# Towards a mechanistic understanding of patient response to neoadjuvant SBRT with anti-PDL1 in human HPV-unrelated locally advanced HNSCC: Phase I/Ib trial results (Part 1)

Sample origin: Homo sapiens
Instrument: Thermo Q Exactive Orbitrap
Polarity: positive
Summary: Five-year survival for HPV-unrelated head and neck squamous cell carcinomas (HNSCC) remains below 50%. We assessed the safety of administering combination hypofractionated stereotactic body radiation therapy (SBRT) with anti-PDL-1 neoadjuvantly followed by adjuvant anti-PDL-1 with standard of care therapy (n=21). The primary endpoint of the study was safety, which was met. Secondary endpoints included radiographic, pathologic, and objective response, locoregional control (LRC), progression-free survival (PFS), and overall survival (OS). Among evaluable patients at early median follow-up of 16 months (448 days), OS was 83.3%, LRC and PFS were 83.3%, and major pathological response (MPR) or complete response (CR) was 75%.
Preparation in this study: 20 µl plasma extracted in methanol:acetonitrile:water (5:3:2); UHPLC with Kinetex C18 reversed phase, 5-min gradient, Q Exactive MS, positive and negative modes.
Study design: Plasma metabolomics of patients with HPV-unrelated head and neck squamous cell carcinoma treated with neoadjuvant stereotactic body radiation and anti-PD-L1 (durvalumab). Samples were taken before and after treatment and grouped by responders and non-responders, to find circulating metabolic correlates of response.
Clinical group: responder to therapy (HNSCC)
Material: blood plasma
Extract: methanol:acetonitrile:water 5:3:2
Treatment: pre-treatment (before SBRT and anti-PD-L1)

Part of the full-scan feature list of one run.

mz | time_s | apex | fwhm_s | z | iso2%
114.079 | 179 | 1.5e4 | 7 | - | -
770.565 | 179 | 2.3e4 | 2 | - | -
158.154 | 179 | 1.8e4 | 17 | - | -
103.087 | 179 | 1.8e4 | 9 | - | -
130.098 | 179 | 1.6e4 | 26 | - | -
167.931 | 179 | 1.5e4 | 4 | - | -
522.355 | 179 | 1.4e4 | 4 | - | -
429.088 | 179 | 1.3e4 | 3 | - | -
244.119 | 179 | 1.3e4 | 5 | - | -
102.068 | 179 | 1.1e4 | 8 | - | -
228.232 | 179 | 1.0e4 | 3 | - | -
408.308 | 180 | 2.8e4 | 2 | - | -
173.132 | 180 | 1.7e4 | 2 | - | -
226.180 | 180 | 8.6e4 | 2 | - | -
113.060 | 180 | 4.5e4 | 2 | - | -
209.153 | 180 | 4.5e4 | 2 | - | -
191.143 | 180 | 1.9e4 | 1 | - | -
229.120 | 180 | 1.5e4 | 6 | - | -
90.092 | 180 | 1.5e4 | 5 | - | -
135.075 | 180 | 1.4e4 | 6 | - | -
83.042 | 180 | 1.4e4 | 3 | - | -
86.037 | 181 | 1.7e4 | 8 | - | -
206.067 | 181 | 1.5e4 | 8 | - | -
157.097 | 181 | 1.4e4 | 3 | - | -
145.097 | 181 | 1.3e4 | 5 | - | -
269.107 | 181 | 1.2e4 | 3 | - | -
217.096 | 181 | 1.2e4 | 2 | - | -
97.053 | 181 | 2.7e4 | 6 | - | -
170.081 | 181 | 1.0e4 | 6 | - | -
158.081 | 181 | 1.7e4 | 19 | - | -
178.097 | 181 | 1.7e4 | 14 | - | -
122.035 | 181 | 1.6e4 | 4 | - | -
150.077 | 181 | 1.3e4 | 7 | - | -
148.051 | 181 | 1.3e4 | 8 | - | -
85.062 | 181 | 1.3e4 | 8 | - | -
233.138 | 181 | 1.1e4 | 9 | - | -
99.044 | 181 | 1.1e4 | 4 | - | -
151.070 | 182 | 1.5e4 | 12 | - | -
151.087 | 182 | 1.3e4 | 3 | - | -
202.072 | 182 | 1.3e4 | 2 | - | -
113.083 | 182 | 1.2e4 | 2 | - | -
112.059 | 182 | 1.2e4 | 2 | - | -
259.130 | 182 | 1.1e4 | 2 | - | -
104.107 | 182 | 2.9e5 | 2 | - | -
536.165 | 182 | 2.6e4 | 7 | - | -
123.069 | 182 | 1.7e4 | 13 | - | -
156.113 | 182 | 1.5e4 | 7 | - | -
194.104 | 182 | 1.5e4 | 3 | - | -
89.035 | 182 | 1.4e4 | 4 | - | -
205.096 | 182 | 1.3e4 | 4 | - | -
199.180 | 183 | 1.6e4 | 20 | - | -
254.248 | 183 | 1.6e4 | 5 | - | -
168.065 | 183 | 1.3e4 | 4 | - | -
281.247 | 183 | 1.1e4 | 6 | - | -
112.087 | 183 | 2.4e5 | 10 | 1 | -
780.551 | 183 | 1.7e5 | 3 | - | -
228.196 | 183 | 9.0e4 | 2 | - | -
804.550 | 183 | 6.9e4 | 3 | - | -
369.351 | 183 | 5.5e4 | 3 | - | -
244.191 | 183 | 5.0e4 | 2 | - | -
283.263 | 183 | 4.5e4 | 4 | - | -
796.581 | 183 | 3.0e4 | 11 | - | -
770.565 | 183 | 2.3e4 | 3 | - | -
732.553 | 183 | 1.8e4 | 5 | - | -
757.555 | 183 | 1.8e4 | 3 | - | -
139.123 | 183 | 1.7e4 | 5 | - | -
180.124 | 183 | 1.7e4 | 11 | - | -
181.145 | 183 | 1.4e4 | 6 | - | -
106.053 | 183 | 1.4e4 | 2 | - | -
109.102 | 183 | 1.4e4 | 9 | - | -
186.131 | 183 | 1.4e4 | 3 | - | -
118.065 | 184 | 2.1e4 | 14 | - | -
160.087 | 184 | 1.7e4 | 10 | - | -
123.056 | 184 | 2.4e5 | 22 | - | -
113.060 | 184 | 4.9e4 | 7 | - | -
97.053 | 184 | 2.4e4 | 3 | - | -
109.051 | 184 | 2.0e4 | 6 | - | -
100.053 | 184 | 1.4e4 | 2 | - | -
132.066 | 184 | 1.3e4 | 23 | - | -
99.069 | 184 | 1.1e4 | 2 | - | -
117.022 | 184 | 1.6e4 | 8 | - | -
142.050 | 185 | 1.3e4 | 15 | - | -
356.070 | 185 | 9.2e3 | 6 | - | -
108.081 | 186 | 2.4e4 | 2 | - | -
111.021 | 186 | 1.8e4 | 7 | - | -
156.065 | 186 | 1.5e4 | 25 | - | -
131.534 | 186 | 1.4e4 | 7 | - | -
75.032 | 186 | 1.2e4 | 4 | - | -
248.059 | 186 | 1.4e4 | 4 | - | -
171.138 | 186 | 9.4e3 | 2 | - | -
84.068 | 187 | 1.6e4 | 2 | - | -
181.085 | 187 | 1.6e4 | 4 | - | -
259.130 | 187 | 1.4e4 | 3 | - | -
281.052 | 187 | 1.3e4 | 2 | - | -
139.158 | 187 | 1.6e4 | 2 | - | -
141.015 | 187 | 1.6e4 | 2 | - | -
217.096 | 187 | 1.4e4 | 4 | - | -
155.056 | 187 | 1.3e4 | 4 | - | -
170.096 | 187 | 1.1e4 | 2 | - | -
86.037 | 187 | 1.8e4 | 7 | - | -
178.081 | 187 | 1.7e4 | 17 | - | -
224.067 | 187 | 1.4e4 | 2 | - | -
114.030 | 187 | 1.3e4 | 3 | - | -
94.041 | 188 | 1.6e4 | 18 | - | -
158.118 | 188 | 1.0e4 | 3 | - | -
628.194 | 188 | 4.0e4 | 3 | - | -
629.195 | 188 | 3.6e4 | 2 | - | -
100.087 | 188 | 2.2e4 | 8 | - | -
179.056 | 188 | 1.7e4 | 18 | - | -
170.081 | 188 | 1.5e4 | 2 | - | -
71.025 | 188 | 1.2e4 | 2 | - | -
725.556 | 189 | 1.9e4 | 6 | - | -
99.044 | 189 | 1.1e4 | 1 | - | -
166.080 | 190 | 1.9e4 | 12 | - | -
157.097 | 190 | 1.4e4 | 10 | - | -
119.054 | 190 | 9.9e3 | 4 | - | -
366.373 | 190 | 3.2e4 | 4 | - | -
150.077 | 190 | 1.8e4 | 8 | - | -
97.053 | 191 | 3.6e4 | 5 | - | -
102.068 | 191 | 1.9e4 | 5 | - | -
85.068 | 191 | 3.4e4 | 8 | - | -
217.105 | 191 | 2.7e4 | 4 | - | -
111.021 | 191 | 2.2e4 | 1 | - | -
129.102 | 191 | 1.7e4 | 10 | - | -
113.060 | 192 | 5.0e4 | 5 | - | -
147.079 | 192 | 3.3e4 | 12 | - | -
167.931 | 192 | 2.1e4 | 10 | - | -
115.076 | 192 | 1.7e4 | 7 | - | -
194.104 | 192 | 1.7e4 | 3 | - | -
148.051 | 192 | 1.6e4 | 7 | - | -
136.070 | 192 | 1.5e4 | 3 | - | -
112.059 | 192 | 1.4e4 | 8 | - | -
86.024 | 192 | 1.2e4 | 2 | - | -
95.057 | 192 | 1.8e4 | 4 | - | -
109.102 | 192 | 1.5e4 | 3 | - | -
391.284 | 192 | 1.7e4 | 5 | - | -
177.109 | 192 | 1.4e4 | 3 | - | -
269.211 | 192 | 1.3e4 | 15 | - | -
238.130 | 193 | 1.7e5 | 52 | - | -
113.060 | 193 | 5.1e4 | 4 | - | -
161.078 | 193 | 3.4e4 | 8 | - | -
86.037 | 193 | 2.3e4 | 5 | - | -
201.101 | 193 | 2.2e4 | 16 | - | -
233.138 | 193 | 1.5e4 | 8 | - | -
281.051 | 193 | 1.4e4 | 3 | - | -
554.175 | 193 | 1.3e4 | 4 | - | -
118.050 | 193 | 2.0e5 | 30 | - | -
159.113 | 193 | 2.8e4 | 15 | - | -
142.089 | 193 | 2.7e4 | 19 | - | -
595.135 | 193 | 1.8e4 | 13 | - | -
374.098 | 193 | 1.8e4 | 12 | - | -
160.080 | 193 | 1.7e4 | 23 | - | -
224.012 | 193 | 1.6e4 | 8 | - | -
134.045 | 193 | 1.5e4 | 8 | - | -
139.123 | 193 | 1.9e4 | 11 | - | -
72.058 | 193 | 1.5e4 | 19 | - | -
97.053 | 194 | 4.3e4 | 4 | - | -
83.040 | 194 | 3.4e4 | 8 | - | -
89.507 | 194 | 3.3e4 | 6 | - | -
146.081 | 194 | 2.1e4 | 20 | - | -
236.114 | 194 | 2.1e4 | 5 | - | -
87.045 | 194 | 1.8e4 | 11 | - | -
123.069 | 194 | 1.7e4 | 2 | - | -
205.096 | 194 | 1.6e4 | 4 | - | -
83.487 | 194 | 3.7e4 | 6 | - | -
82.639 | 194 | 3.7e4 | 8 | - | -
445.367 | 194 | 2.9e4 | 4 | - | -
121.975 | 194 | 2.5e4 | 5 | - | -
181.145 | 194 | 1.9e4 | 4 | - | -
119.047 | 194 | 1.8e4 | 5 | - | -
145.985 | 194 | 1.7e4 | 9 | - | -
132.066 | 194 | 1.4e4 | 3 | - | -
430.380 | 194 | 8.6e4 | 4 | 1 | -
628.194 | 194 | 1.9e4 | 5 | - | -
173.079 | 194 | 1.7e4 | 4 | - | -
114.092 | 195 | 2.4e5 | 22 | - | -
429.372 | 195 | 2.6e4 | 8 | - | -
86.037 | 195 | 2.3e4 | 2 | - | -
76.059 | 195 | 2.2e4 | 23 | - | -
206.067 | 195 | 2.0e4 | 12 | - | -
94.041 | 195 | 2.0e4 | 5 | - | -
146.118 | 195 | 7.4e4 | 2 | - | -
96.922 | 195 | 2.4e4 | 4 | - | -
122.097 | 195 | 2.1e4 | 7 | - | -
127.123 | 195 | 1.7e4 | 3 | - | -
87.081 | 196 | 9.1e4 | 13 | - | -
83.082 | 196 | 4.2e4 | 14 | - | -
86.037 | 196 | 3.4e4 | 2 | - | -
97.060 | 196 | 1.9e4 | 6 | - | -
212.093 | 196 | 1.8e4 | 10 | - | -
82.640 | 196 | 1.7e4 | 3 | - | -
126.066 | 196 | 2.0e5 | 21 | - | -
154.061 | 196 | 9.6e4 | 21 | - | -
124.059 | 196 | 2.9e4 | 16 | - | -
131.053 | 196 | 1.9e4 | 9 | - | -
91.051 | 196 | 1.6e4 | 4 | - | -
157.080 | 197 | 1.4e4 | 4 | - | -
125.046 | 197 | 1.4e4 | 3 | - | -
128.107 | 197 | 3.9e4 | 47 | - | -
241.074 | 197 | 2.4e4 | 15 | - | -
98.035 | 197 | 2.1e4 | 5 | - | -
243.135 | 197 | 2.1e4 | 5 | - | -
213.088 | 197 | 2.1e4 | 3 | - | -
156.065 | 197 | 1.8e4 | 8 | - | -
166.086 | 197 | 1.6e4 | 3 | - | -
322.077 | 198 | 2.6e4 | 24 | - | -
154.093 | 198 | 1.9e4 | 17 | - | -
269.211 | 198 | 1.9e4 | 4 | - | -
211.119 | 198 | 1.8e4 | 8 | - | -
177.109 | 198 | 1.4e4 | 3 | - | -
132.066 | 198 | 1.4e4 | 3 | - | -
141.079 | 198 | 1.3e5 | 48 | - | -
105.091 | 198 | 7.2e4 | 13 | - | -
69.071 | 198 | 2.9e4 | 10 | - | -
134.045 | 198 | 1.9e4 | 4 | - | -
111.056 | 198 | 2.5e5 | 23 | 1 | -
97.053 | 198 | 5.4e4 | 3 | - | -
127.039 | 198 | 4.9e4 | 14 | - | -
194.092 | 198 | 3.9e4 | 36 | - | -
83.074 | 198 | 2.5e4 | 4 | - | -
99.044 | 198 | 2.2e4 | 8 | - | -
71.025 | 198 | 2.1e4 | 3 | - | -
175.094 | 198 | 2.0e4 | 8 | - | -
115.095 | 198 | 1.7e4 | 15 | - | -
231.099 | 198 | 1.4e4 | 4 | - | -
138.995 | 199 | 2.9e4 | 14 | - | -
154.086 | 199 | 2.8e4 | 25 | - | -
138.055 | 199 | 2.6e4 | 17 | - | -
299.079 | 199 | 1.7e4 | 3 | - | -
391.284 | 199 | 1.5e4 | 3 | - | -
104.107 | 199 | 2.9e5 | 2 | - | -
75.064 | 199 | 5.1e4 | 2 | - | -
75.032 | 199 | 2.7e4 | 10 | - | -
121.040 | 199 | 1.9e4 | 22 | - | -
160.080 | 199 | 1.8e4 | 4 | - | -
259.130 | 199 | 1.6e4 | 2 | - | -
281.247 | 199 | 1.3e4 | 1 | - | -
152.071 | 199 | 3.1e4 | 17 | - | -
145.050 | 199 | 2.0e4 | 3 | - | -
72.058 | 199 | 1.9e4 | 2 | - | -
196.119 | 200 | 1.9e4 | 3 | - | -
206.067 | 201 | 2.3e4 | 8 | - | -
137.095 | 201 | 2.0e4 | 1 | - | -
114.030 | 201 | 1.9e4 | 5 | - | -
142.050 | 201 | 1.9e4 | 5 | - | -
86.024 | 201 | 1.8e4 | 5 | - | -
102.068 | 201 | 1.8e4 | 4 | - | -
80.949 | 201 | 1.4e5 | 11 | - | -
103.087 | 201 | 3.7e4 | 27 | - | -
130.098 | 201 | 2.9e4 | 5 | - | -
133.076 | 201 | 2.9e4 | 11 | - | -
788.609 | 201 | 2.4e4 | 3 | - | -
208.957 | 201 | 2.2e4 | 6 | - | -
268.104 | 202 | 9.4e4 | 48 | - | -
164.093 | 202 | 3.0e4 | 13 | - | -
297.242 | 202 | 2.5e4 | 6 | - | -
239.133 | 202 | 2.2e4 | 2 | - | -
155.081 | 202 | 3.9e4 | 10 | - | -
118.065 | 202 | 3.7e4 | 27 | - | -
94.041 | 202 | 3.6e4 | 26 | - | -
137.107 | 202 | 3.3e4 | 27 | - | -
136.070 | 202 | 3.0e4 | 15 | - | -
96.081 | 202 | 2.5e4 | 8 | - | -
173.079 | 202 | 2.3e4 | 4 | - | -
157.097 | 202 | 2.1e4 | 11 | - | -
70.049 | 202 | 2.1e4 | 5 | - | -
89.035 | 203 | 2.4e4 | 6 | - | -
164.106 | 203 | 2.1e4 | 8 | - | -
230.104 | 203 | 3.0e4 | 11 | - | -
203.112 | 203 | 2.6e4 | 15 | - | -
92.038 | 203 | 2.1e4 | 5 | - | -
111.056 | 204 | 3.4e5 | 25 | - | -
87.056 | 204 | 3.3e5 | 34 | - | -
114.067 | 204 | 2.9e5 | 38 | - | -
112.064 | 204 | 2.7e5 | 37 | - | -
130.050 | 204 | 2.6e5 | 52 | 1 | -
140.045 | 204 | 2.5e5 | 28 | - | -
118.050 | 204 | 2.3e5 | 31 | - | -
82.053 | 204 | 2.1e5 | 18 | - | -
141.066 | 204 | 1.8e5 | 38 | - | -
115.087 | 204 | 1.4e5 | 27 | - | -
93.045 | 204 | 1.1e5 | 30 | - | -
102.075 | 204 | 1.1e5 | 37 | - | -
128.082 | 204 | 1.1e5 | 27 | - | -
111.079 | 204 | 1.1e5 | 35 | - | -
296.295 | 204 | 1.1e5 | 2 | - | -
180.077 | 204 | 1.1e5 | 34 | - | -
162.085 | 204 | 9.0e4 | 25 | - | -
73.053 | 204 | 8.2e4 | 34 | - | -
139.087 | 204 | 7.9e4 | 34 | - | -
126.055 | 204 | 7.4e4 | 35 | - | -
130.061 | 204 | 6.3e4 | 9 | - | -
124.040 | 204 | 5.6e4 | 30 | - | -
186.087 | 204 | 4.8e4 | 16 | - | -
85.068 | 204 | 4.6e4 | 23 | - | -
83.040 | 204 | 4.4e4 | 8 | - | -
130.086 | 204 | 4.4e4 | 34 | - | -
243.099 | 204 | 4.0e4 | 27 | - | -
147.079 | 204 | 3.9e4 | 8 | - | -
83.037 | 204 | 3.8e4 | 15 | - | -
164.093 | 204 | 3.7e4 | 25 | - | -
137.095 | 204 | 3.3e4 | 14 | - | -
239.104 | 204 | 3.3e4 | 4 | - | -
81.054 | 204 | 3.1e4 | 2 | - | -
86.037 | 204 | 3.0e4 | 11 | - | -
256.263 | 204 | 2.9e4 | 8 | - | -
374.098 | 204 | 2.7e4 | 10 | - | -
85.053 | 204 | 2.6e4 | 17 | - | -
176.082 | 204 | 2.5e4 | 10 | - | -
217.096 | 204 | 2.5e4 | 9 | - | -
264.090 | 204 | 2.5e4 | 6 | - | -
109.102 | 204 | 2.3e4 | 7 | - | -
228.124 | 204 | 2.2e4 | 2 | - | -
131.534 | 204 | 2.0e4 | 3 | - | -
218.104 | 204 | 3.6e5 | 27 | - | -
126.066 | 204 | 3.3e5 | 25 | - | -
150.066 | 204 | 2.7e5 | 35 | - | -
142.061 | 204 | 2.4e5 | 32 | - | -
156.077 | 204 | 2.1e5 | 34 | - | -
101.067 | 204 | 2.1e5 | 30 | - | -
100.059 | 204 | 2.1e5 | 25 | - | -
129.066 | 204 | 1.9e5 | 34 | - | -
102.055 | 204 | 1.8e5 | 34 | - | -
131.082 | 204 | 1.6e5 | 60 | - | -
127.050 | 204 | 1.4e5 | 29 | - | -
178.085 | 204 | 1.4e5 | 30 | - | -
168.077 | 204 | 1.4e5 | 33 | - | -
205.108 | 204 | 1.3e5 | 30 | - | -
163.061 | 204 | 1.2e5 | 23 | - | -
151.061 | 204 | 1.2e5 | 29 | - | -
86.080 | 204 | 1.2e5 | 20 | - | -
297.082 | 204 | 1.2e5 | 46 | - | -
153.077 | 204 | 1.1e5 | 25 | - | -
116.071 | 204 | 1.0e5 | 34 | - | -
180.100 | 204 | 9.4e4 | 30 | - | -
519.139 | 204 | 9.3e4 | 45 | - | -
172.072 | 204 | 9.1e4 | 21 | - | -
178.109 | 204 | 8.9e4 | 28 | - | -
193.072 | 204 | 8.5e4 | 10 | - | -
101.108 | 204 | 8.3e4 | 15 | - | -
142.097 | 204 | 8.1e4 | 23 | - | -
106.040 | 204 | 7.8e4 | 5 | - | -
137.058 | 204 | 7.1e4 | 30 | - | -
136.074 | 204 | 6.5e4 | 13 | - | -
109.064 | 204 | 5.9e4 | 24 | - | -
162.077 | 204 | 5.6e4 | 25 | - | -
183.088 | 204 | 5.6e4 | 27 | - | -
224.063 | 204 | 5.2e4 | 34 | - | -
158.056 | 204 | 5.1e4 | 5 | - | -
128.071 | 204 | 5.1e4 | 24 | - | -
116.046 | 204 | 4.2e4 | 12 | - | -
222.098 | 204 | 3.4e4 | 24 | - | -
184.957 | 204 | 3.3e4 | 34 | - | -
127.074 | 204 | 3.3e4 | 27 | - | -
201.096 | 204 | 2.8e4 | 32 | - | -
129.102 | 204 | 2.8e4 | 8 | - | -
83.074 | 204 | 2.8e4 | 2 | - | -
168.096 | 204 | 2.5e4 | 3 | - | -
151.087 | 204 | 2.3e4 | 11 | - | -
135.075 | 204 | 3.2e4 | 13 | - | -
166.080 | 204 | 2.6e4 | 12 | - | -
194.104 | 204 | 2.5e4 | 19 | - | -
199.085 | 204 | 1.6e4 | 6 | - | -
217.104 | 205 | 3.4e4 | 19 | - | -
254.248 | 205 | 2.6e4 | 6 | - | -
240.232 | 205 | 2.1e4 | 6 | - | -
164.057 | 205 | 1.7e4 | 2 | - | -
119.082 | 205 | 4.4e4 | 16 | - | -
85.029 | 205 | 3.3e4 | 27 | - | -
88.096 | 205 | 2.9e4 | 16 | - | -
796.581 | 205 | 2.8e4 | 4 | - | -
85.048 | 205 | 2.6e4 | 19 | - | -
595.135 | 206 | 2.0e4 | 2 | - | -
140.058 | 206 | 5.8e4 | 17 | - | -
189.113 | 206 | 8.0e4 | 25 | - | -
82.638 | 206 | 4.5e4 | 3 | - | -
142.134 | 206 | 3.8e4 | 19 | - | -
165.983 | 206 | 3.8e4 | 4 | - | -
224.012 | 206 | 3.2e4 | 6 | - | -
259.130 | 206 | 2.9e4 | 7 | - | -
241.074 | 206 | 2.6e4 | 5 | - | -
223.988 | 206 | 2.4e4 | 4 | - | -
193.145 | 206 | 2.4e4 | 6 | - | -
139.988 | 206 | 1.9e4 | 4 | - | -
310.310 | 207 | 6.0e4 | 3 | - | -
229.120 | 207 | 4.4e4 | 25 | - | -
227.154 | 207 | 2.7e4 | 6 | - | -
143.081 | 207 | 5.2e4 | 18 | - | -
212.093 | 207 | 2.7e4 | 3 | - | -
151.070 | 207 | 2.0e4 | 19 | - | -
73.077 | 208 | 4.1e4 | 25 | - | -
86.084 | 208 | 3.0e4 | 6 | - | -
240.232 | 208 | 3.0e4 | 4 | - | -
271.227 | 208 | 2.1e4 | 21 | - | -
218.140 | 208 | 2.0e4 | 2 | - | -
165.114 | 208 | 1.5e5 | 26 | - | -
123.092 | 208 | 9.3e4 | 27 | - | -
127.106 | 208 | 4.2e4 | 19 | - | -
169.145 | 208 | 4.0e4 | 15 | - | -
521.136 | 208 | 3.4e4 | 39 | - | -
